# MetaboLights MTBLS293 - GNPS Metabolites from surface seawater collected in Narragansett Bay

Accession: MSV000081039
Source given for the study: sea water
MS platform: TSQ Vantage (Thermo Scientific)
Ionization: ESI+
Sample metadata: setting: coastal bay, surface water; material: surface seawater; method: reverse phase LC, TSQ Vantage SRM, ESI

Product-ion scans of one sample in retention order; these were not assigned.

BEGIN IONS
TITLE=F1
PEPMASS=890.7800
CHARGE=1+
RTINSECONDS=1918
482.744 21
489.067 49
576.357 15
593.640 32
600.814 41
612.672 23
632.209 100
633.642 45
754.410 50
764.460 23
784.536 27
822.672 45
844.627 18
846.257 26
871.633 51
872.416 43
873.279 23
END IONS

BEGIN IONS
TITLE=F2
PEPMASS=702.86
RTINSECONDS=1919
215.227 11
363.089 8
430.773 30
449.300 9
486.979 14
498.512 8
499.085 15
550.829 12
566.630 100
575.564 11
576.611 15
614.448 11
634.559 60
643.299 8
656.795 13
671.300 15
684.418 9
685.216 10
END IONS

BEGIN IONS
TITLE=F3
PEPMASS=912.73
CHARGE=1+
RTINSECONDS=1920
319.173 11
335.207 10
613.493 55
614.460 11
615.451 43
619.724 6
626.892 7
629.457 14
634.682 7
641.748 5
653.609 6
654.695 5
655.557 100
657.026 8
657.578 5
658.392 37
750.542 5
776.685 5
END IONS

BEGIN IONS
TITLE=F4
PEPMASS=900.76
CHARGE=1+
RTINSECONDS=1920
319.199 11
321.222 43
601.629 24
613.413 21
615.389 29
616.678 24
617.598 34
629.113 24
641.455 19
642.581 95
643.547 100
644.714 16
733.264 23
782.674 15
823.400 13
842.247 15
847.296 10
853.679 38
END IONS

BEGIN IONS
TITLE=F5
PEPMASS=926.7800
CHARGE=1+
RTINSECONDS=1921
319.319 50
445.481 16
580.065 13
613.307 12
627.157 12
629.275 12
639.815 15
641.165 44
641.698 82
642.543 11
643.529 100
669.432 41
723.032 15
780.146 11
792.482 38
866.900 15
879.718 15
908.866 12
END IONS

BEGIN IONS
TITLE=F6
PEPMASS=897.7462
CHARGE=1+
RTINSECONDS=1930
321.152 55
616.546 22
642.750 9
890.191 100
END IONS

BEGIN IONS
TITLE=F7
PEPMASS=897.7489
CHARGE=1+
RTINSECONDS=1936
613.659 30
640.449 5
897.746 100
END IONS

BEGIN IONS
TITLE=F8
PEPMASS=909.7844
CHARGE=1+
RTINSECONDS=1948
324.729 100
625.655 52
626.500 5
END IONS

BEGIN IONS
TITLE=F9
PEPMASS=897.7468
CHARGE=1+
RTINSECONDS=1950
319.328 42
590.972 15
613.286 18
615.583 6
616.577 29
641.719 100
714.833 7
END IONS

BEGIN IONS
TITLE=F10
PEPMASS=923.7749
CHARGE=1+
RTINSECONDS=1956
318.698 41
641.667 15
892.675 100
906.196 72
END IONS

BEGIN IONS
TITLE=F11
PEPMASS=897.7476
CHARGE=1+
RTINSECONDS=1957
516.038 19
639.533 11
640.484 100
END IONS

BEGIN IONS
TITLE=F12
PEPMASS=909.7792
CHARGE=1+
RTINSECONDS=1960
482.945 46
603.304 36
863.848 100
END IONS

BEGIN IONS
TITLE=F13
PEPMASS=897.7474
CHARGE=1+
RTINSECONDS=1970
615.582 26
641.385 100
835.649 31
881.750 5
END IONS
